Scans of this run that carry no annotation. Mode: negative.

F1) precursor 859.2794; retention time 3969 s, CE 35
[727.2846,100]

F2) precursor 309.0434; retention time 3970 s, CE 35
[171.0542,8]
[183.1024,5]
[221.2098,2]
[229.0834,100]
[239.2119,15]
[251.2989,5]
[273.3415,7]
[291.2346,37]

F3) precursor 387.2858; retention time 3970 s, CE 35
[283.3526,5]
[307.2826,3]
[327.3126,21]
[341.1423,100]
[343.2329,29]
[369.2825,15]
[370.1920,2]
[371.3590,3]

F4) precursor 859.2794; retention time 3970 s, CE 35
[727.3088,100]
[728.3932,39]

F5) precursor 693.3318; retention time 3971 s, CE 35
[345.0739,3]
[488.3318,3]
[599.2620,3]
[617.3015,5]
[633.0045,6]
[647.2020,100]
[649.5458,7]
[651.6209,2]
[657.4414,3]
[661.1404,5]
[671.2939,2]
[675.0682,7]
[675.9170,6]

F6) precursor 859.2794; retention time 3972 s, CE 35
[727.3071,100]
[728.2526,41]

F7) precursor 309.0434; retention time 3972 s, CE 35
[171.1653,6]
[183.1361,9]
[197.1617,2]
[221.2641,4]
[229.0632,100]
[239.2526,13]
[251.1679,9]
[273.2344,7]
[291.2098,47]

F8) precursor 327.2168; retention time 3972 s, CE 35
[171.0738,11]
[185.0923,11]
[197.0317,8]
[201.1215,4]
[209.0504,11]
[227.1369,2]
[283.2210,10]
[291.3099,38]
[309.2474,100]

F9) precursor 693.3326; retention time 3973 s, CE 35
[398.3328,7]
[406.2747,8]
[412.4180,2]
[467.4016,3]
[546.2899,2]
[574.1536,3]
[600.3643,4]
[604.1914,2]
[617.7623,3]
[618.5284,7]
[629.8810,4]
[635.2713,10]
[648.1548,100]
[650.3970,2]
[658.4716,2]
[662.4161,8]
[664.4163,9]
[672.8721,4]
[676.2299,8]
[677.6422,4]

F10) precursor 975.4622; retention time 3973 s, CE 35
[290.0741,14]
[290.9694,4]
[308.2961,17]
[309.1846,100]
[326.3397,4]
[725.3923,5]
[753.4622,12]
[777.0054,6]
[799.5755,3]
[838.2448,6]
[839.7986,2]
[845.2017,4]
[885.1940,2]
[886.9302,6]
[913.5596,4]
[925.2471,5]
[928.9285,10]
[931.2661,6]
[939.0164,14]
[942.7148,4]
[943.3960,4]
[947.1326,15]
[953.3989,6]
[956.0754,2]
[957.5179,51]
[959.2530,9]

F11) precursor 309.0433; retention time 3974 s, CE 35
[171.1175,6]
[183.1469,9]
[221.1375,2]
[229.0975,100]
[239.1866,14]
[251.2418,13]
[273.2363,6]
[291.2339,60]

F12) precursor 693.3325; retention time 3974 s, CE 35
[207.1388,5]
[235.2069,3]
[236.8029,4]
[311.0675,4]
[316.3498,3]
[350.3140,5]
[353.4001,3]
[364.3378,4]
[397.2639,4]
[398.1450,4]
[459.9796,3]
[477.8699,4]
[527.2831,4]
[572.4952,6]
[589.5407,4]
[606.6917,9]
[614.4686,6]
[620.0133,3]
[647.7987,37]
[648.4525,100]
[650.2293,11]
[651.0222,10]
[657.8323,5]
[662.3294,8]
[666.7676,4]
[676.2776,5]
[677.4407,6]
[678.3093,3]

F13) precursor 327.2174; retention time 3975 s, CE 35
[171.0234,21]
[185.1191,10]
[197.1510,11]
[201.1413,7]
[209.1977,9]
[213.2103,7]
[283.2151,6]
[291.2262,39]
[309.2405,100]

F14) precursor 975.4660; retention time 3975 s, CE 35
[290.9353,10]
[309.2143,100]
[327.0639,6]
[644.6982,7]
[645.4628,9]
[706.2598,8]
[787.2228,5]
[807.1771,3]
[809.6797,4]
[845.7067,3]
[852.9193,4]
[887.2269,7]
[913.4380,8]
[931.4105,35]
[947.2674,9]
[957.4312,45]
[959.0317,15]

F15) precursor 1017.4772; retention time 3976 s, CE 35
[307.9904,21]
[309.2909,100]
[415.3984,24]
[477.2733,20]
[547.2233,5]
[828.6252,22]
[871.1925,10]
[955.4758,48]
[990.5247,36]
[999.0034,74]
[999.6223,26]

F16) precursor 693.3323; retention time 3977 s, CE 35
[359.8953,6]
[397.0311,6]
[405.3146,4]
[529.2236,3]
[530.4600,3]
[590.5212,2]
[604.3271,5]
[618.3665,8]
[647.8231,37]
[648.4693,100]
[649.8340,6]
[650.4763,9]
[661.9908,4]
[676.2954,5]

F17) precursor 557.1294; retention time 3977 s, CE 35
[349.1066,4]
[471.2048,3]
[511.3592,3]
[513.1744,100]

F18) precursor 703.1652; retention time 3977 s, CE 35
[545.3279,6]
[617.1239,3]
[659.1904,100]

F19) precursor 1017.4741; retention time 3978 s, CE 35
[299.1440,6]
[308.1289,4]
[309.2788,100]
[497.1504,3]
[587.4972,2]
[643.1359,2]
[691.1782,5]
[749.6095,10]
[751.2119,4]
[807.8409,14]
[866.4667,2]
[913.9458,9]
[954.9402,4]
[981.1116,8]
[983.5684,2]
[989.6760,5]
[995.1062,16]
[999.6284,31]

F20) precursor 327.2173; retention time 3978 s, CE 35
[171.1298,38]
[185.1466,3]
[197.1431,7]
[201.1995,13]
[209.1811,5]
[213.0981,13]
[283.2947,6]
[291.2453,28]
[309.2634,100]

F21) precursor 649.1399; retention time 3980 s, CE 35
[397.2961,13]
[398.2278,6]
[399.2645,5]
[415.1817,4]
[416.2838,7]
[463.8677,3]
[535.1563,3]
[573.2459,12]
[602.0618,3]
[603.3771,2]
[605.2327,100]
[615.1472,3]
[616.2121,5]
[617.4402,7]
[631.2343,5]

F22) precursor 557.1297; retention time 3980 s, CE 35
[391.9118,4]
[513.2690,100]

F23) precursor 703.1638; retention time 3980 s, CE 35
[545.2364,3]
[617.1432,2]
[659.1431,100]

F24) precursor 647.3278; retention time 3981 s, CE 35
[234.9919,5]
[249.2256,4]
[253.2600,4]
[287.2610,6]
[323.1596,3]
[365.1658,3]
[379.4166,3]
[397.1531,100]
[415.1935,39]
[495.2798,3]
[514.9885,3]
[528.9553,2]
[555.3578,2]
[560.9061,7]
[563.3111,3]
[571.3095,36]
[573.2195,3]
[575.3201,2]
[587.4836,2]
[597.4160,3]
[600.8995,7]
[603.4333,14]
[611.0085,6]
[615.2202,77]
[625.0851,3]
[628.6026,3]
[629.3412,11]

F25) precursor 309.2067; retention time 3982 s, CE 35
[169.0461,2]
[171.1044,7]
[183.1427,21]
[197.1539,6]
[229.0501,100]
[233.2192,3]
[239.1430,10]
[251.2542,26]
[265.1738,3]
[273.1533,7]
[291.2260,95]

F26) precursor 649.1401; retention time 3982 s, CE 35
[397.2268,19]
[398.3138,11]
[399.2209,2]
[415.2032,4]
[416.3577,3]
[525.2360,2]
[549.5897,2]
[558.0993,2]
[563.4576,3]
[572.1462,5]
[586.3151,2]
[589.5817,2]
[605.1966,100]
[616.2754,18]
[617.2623,8]
[630.9648,18]
[631.6523,6]

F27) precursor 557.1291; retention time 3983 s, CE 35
[471.3696,3]
[511.1201,4]
[513.1706,100]

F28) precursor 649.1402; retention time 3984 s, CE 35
[305.3253,3]
[309.1824,2]
[330.0913,3]
[397.0901,16]
[398.0906,19]
[399.2443,4]
[415.2329,22]
[416.2784,8]
[417.4831,6]
[482.2984,3]
[485.0049,6]
[561.0502,4]
[572.4893,5]
[573.1827,3]
[603.6973,4]
[605.2948,100]
[616.3205,31]
[617.1968,8]
[630.3990,3]
[631.4418,8]

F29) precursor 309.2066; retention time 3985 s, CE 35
[137.0721,3]
[139.0549,2]
[153.0967,3]
[154.9560,2]
[171.0888,8]
[183.0706,22]
[197.1156,5]
[229.1658,97]
[239.1581,14]
[247.2620,3]
[249.1682,2]
[251.2542,25]
[265.1947,3]
[273.2865,9]
[291.2346,100]

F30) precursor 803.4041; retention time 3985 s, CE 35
[397.1130,2]
[405.4406,2]
[591.1557,4]
[609.1756,6]
[756.7200,9]
[757.5561,4]
[759.2417,6]
[785.3843,100]
[786.3729,2]

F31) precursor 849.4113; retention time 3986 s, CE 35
[268.8990,11]
[421.1488,24]
[506.9536,7]
[528.9160,20]
[545.5010,9]
[556.8861,20]
[607.9892,8]
[639.2035,10]
[649.2690,32]
[673.5081,24]
[687.2221,30]
[717.2294,46]
[739.5778,13]
[761.5248,16]
[773.4235,34]
[777.5939,52]
[780.9847,13]
[787.2422,48]
[801.6470,88]
[802.6099,59]
[805.2966,30]
[805.9241,16]
[813.3698,33]
[816.7053,10]
[827.3754,73]
[829.1661,31]
[830.1356,68]
[831.3016,100]

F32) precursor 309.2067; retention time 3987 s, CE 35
[137.1068,3]
[138.9402,2]
[153.0655,3]
[171.1353,7]
[183.1177,24]
[197.1246,4]
[221.0816,3]
[229.1157,97]
[233.2178,2]
[237.1223,2]
[239.1729,13]
[247.2024,3]
[251.1857,30]
[265.1436,6]
[273.1848,10]
[291.2559,100]

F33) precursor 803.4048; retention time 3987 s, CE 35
[513.3596,2]
[591.2889,6]
[609.3043,4]
[655.1346,2]
[717.3007,5]
[757.3756,6]
[759.5382,6]
[785.4867,100]

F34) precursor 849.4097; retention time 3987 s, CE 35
[257.0411,9]
[269.0602,17]
[305.2264,39]
[391.3952,17]
[395.0549,13]
[445.4442,33]
[511.5555,36]
[603.1714,11]
[604.9136,25]
[613.3166,11]
[651.4374,20]
[655.5665,13]
[661.2310,28]
[676.9844,24]
[687.5621,18]
[691.6994,18]
[724.1479,17]
[775.3164,30]
[785.2869,13]
[787.2938,28]
[797.7925,20]
[802.6387,11]
[803.3349,48]
[817.2026,50]
[826.9142,50]
[831.3494,100]
[835.2711,28]
[841.9503,58]

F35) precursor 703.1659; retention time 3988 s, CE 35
[545.1425,10]
[546.3680,4]
[618.1561,3]
[658.5385,3]
[659.3430,34]
[660.3102,100]
[685.2590,2]

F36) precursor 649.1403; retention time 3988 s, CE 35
[199.1472,3]
[261.1337,3]
[331.9014,13]
[345.1382,6]
[397.4399,17]
[411.3392,4]
[469.4029,5]
[491.2461,4]
[504.1363,4]
[517.1270,9]
[524.3637,5]
[540.2842,9]
[552.4140,4]
[571.5163,14]
[573.4731,7]
[574.4280,7]
[587.3446,14]
[591.8156,5]
[601.6807,11]
[603.2496,8]
[604.1421,55]
[605.3394,51]
[606.2751,100]
[617.1440,41]
[618.3147,19]
[619.5044,4]
[631.2842,8]
[632.5142,41]

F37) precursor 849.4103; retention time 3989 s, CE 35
[357.2610,18]
[475.3064,31]
[487.1401,7]
[490.8287,13]
[506.0920,10]
[523.2285,7]
[547.0751,15]
[577.4716,18]
[587.8067,36]
[613.2669,11]
[641.5766,5]
[655.3340,59]
[691.2232,15]
[703.6506,50]
[705.3768,35]
[717.4310,6]
[720.5797,59]
[731.0987,31]
[746.5137,17]
[750.4885,63]
[763.5085,15]
[805.6295,79]
[811.6851,27]
[813.5057,16]
[830.2449,46]
[831.0543,9]
[832.5500,100]

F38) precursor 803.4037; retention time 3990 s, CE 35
[591.1965,4]
[609.3016,4]
[647.0355,3]
[757.3691,2]
[785.4280,100]

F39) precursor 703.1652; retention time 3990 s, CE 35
[545.1954,10]
[546.2394,2]
[618.4003,2]
[657.9257,2]
[659.2996,37]
[660.2961,100]

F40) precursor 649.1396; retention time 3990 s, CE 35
[187.1468,3]
[233.1304,9]
[319.0891,8]
[335.1870,4]
[398.6809,8]
[411.8012,4]
[415.1487,3]
[485.0168,8]
[487.4575,14]
[506.3226,6]
[514.3265,9]
[554.1188,4]
[562.3235,5]
[573.3854,4]
[578.2054,12]
[588.3420,5]
[594.3122,4]
[604.3036,27]
[605.5656,22]
[606.3734,100]
[617.2418,19]
[618.0360,4]
[628.3611,22]
[630.5322,4]
[631.5084,37]
[632.5076,43]
[633.5953,11]
[641.1699,11]

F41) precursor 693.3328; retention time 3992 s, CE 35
[285.2847,2]
[359.3250,3]
[421.4534,6]
[448.0541,3]
[475.4100,2]
[525.4526,3]
[539.6336,2]
[595.6569,4]
[617.4219,16]
[633.2454,2]
[646.5938,9]
[647.3123,100]
[649.2399,19]
[652.5179,4]
[661.3681,8]
[666.2249,10]
[671.3409,5]
[675.3477,29]

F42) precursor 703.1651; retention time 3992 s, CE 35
[545.2922,12]
[659.0842,35]
[660.1727,100]
[685.4002,3]

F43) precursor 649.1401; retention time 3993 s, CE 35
[399.4572,7]
[425.8524,4]
[478.3137,2]
[487.4496,8]
[531.3288,4]
[533.3836,3]
[545.5438,3]
[554.6158,6]
[564.1940,3]
[573.5302,18]
[578.4622,4]
[587.2293,6]
[588.3546,4]
[604.1546,12]
[605.0429,4]
[606.2623,100]
[614.1234,5]
[615.0577,4]
[617.4453,15]
[618.4810,3]
[621.1529,12]
[622.6799,2]
[629.4695,3]
[631.0084,12]
[631.7914,9]
[632.6349,5]
[633.3443,2]

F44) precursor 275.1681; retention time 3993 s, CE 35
[257.1645,100]
[259.2436,3]

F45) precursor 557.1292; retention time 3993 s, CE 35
[339.2938,3]
[350.3441,5]
[389.3250,3]
[470.0892,4]
[476.9901,2]
[479.4856,5]
[483.2792,3]
[511.5243,6]
[512.4367,4]
[514.1055,100]
[522.0854,3]
[539.4854,5]
[540.4446,7]

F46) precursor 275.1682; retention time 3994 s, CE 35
[257.1392,100]

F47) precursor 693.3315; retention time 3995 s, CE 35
[353.2352,6]
[362.1934,10]
[433.3547,4]
[455.3387,4]
[476.0699,6]
[485.0386,6]
[503.1462,11]
[513.5018,5]
[531.3748,5]
[557.1558,7]
[561.2726,5]
[568.5642,5]
[573.2553,9]
[575.1415,6]
[589.4002,16]
[591.0994,19]
[597.0630,7]
[605.4166,7]
[607.5640,6]
[609.0865,9]
[629.6589,7]
[646.7806,18]
[647.4252,65]
[648.9809,5]
[651.8517,7]
[671.2353,8]
[675.2375,100]
[676.2795,12]

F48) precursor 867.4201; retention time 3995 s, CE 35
[421.3007,40]
[489.4029,17]
[505.4977,25]
[563.1400,6]
[615.3671,48]
[629.6425,10]
[657.4907,26]
[678.7165,43]
[705.3447,100]
[712.8481,17]
[729.3823,17]
[734.6116,28]
[735.3710,22]
[767.2917,28]
[771.2707,21]
[776.7221,18]
[780.7586,25]
[783.9236,10]
[786.7023,25]
[789.6358,22]
[807.5267,19]
[820.8732,33]
[823.5367,19]
[831.6681,40]
[835.3431,12]
[845.1562,8]
[845.7735,23]
[849.5592,56]

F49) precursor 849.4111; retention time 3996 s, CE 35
[357.4382,17]
[425.1344,12]
[493.3575,12]
[507.5013,28]
[518.3585,26]
[558.2894,27]
[656.4245,7]
[676.6913,6]
[701.7800,32]
[728.5630,36]
[763.6494,23]
[788.5252,34]
[804.2653,68]
[805.6197,30]
[831.1967,18]
[832.1811,11]
[832.7975,31]
[833.5086,100]

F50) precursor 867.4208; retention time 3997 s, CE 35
[258.9814,15]
[391.2529,5]
[394.1975,23]
[401.4185,16]
[411.4139,6]
[417.8797,18]
[441.5180,3]
[536.3599,7]
[544.3720,24]
[571.3335,5]
[587.6330,28]
[599.4816,17]
[671.6797,19]
[727.5240,12]
[733.1347,18]
[777.0522,13]
[780.8425,17]
[786.4625,13]
[803.6804,11]
[805.4893,6]
[815.5501,14]
[821.0635,22]
[821.9955,27]
[849.0412,100]
[849.9020,17]
[864.7592,13]

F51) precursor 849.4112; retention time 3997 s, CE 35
[482.3068,20]
[490.3226,19]
[493.3913,16]
[499.2699,25]
[519.0042,51]
[546.3539,70]
[648.5062,10]
[674.3068,36]
[688.2607,39]
[716.5727,20]
[748.6196,10]
[751.4966,13]
[760.2299,59]
[773.2714,30]
[776.5180,6]
[778.0550,25]
[788.0331,97]
[804.5067,16]
[806.4056,56]
[807.0430,14]
[817.6003,17]
[819.4451,48]
[820.6863,70]
[831.4362,100]
[832.3359,59]

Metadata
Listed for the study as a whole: Petroselinum crispum, blank sample
Instrument: LTQ-FT (Thermo Fisher Scientific)
Sample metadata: cultivar: Paramount; organism: Petroselinum crispum; treatment: cultivation shelf grown, 15N labeled; tissue: shoot
Dataset: LC-MS analysis of parsley
Repository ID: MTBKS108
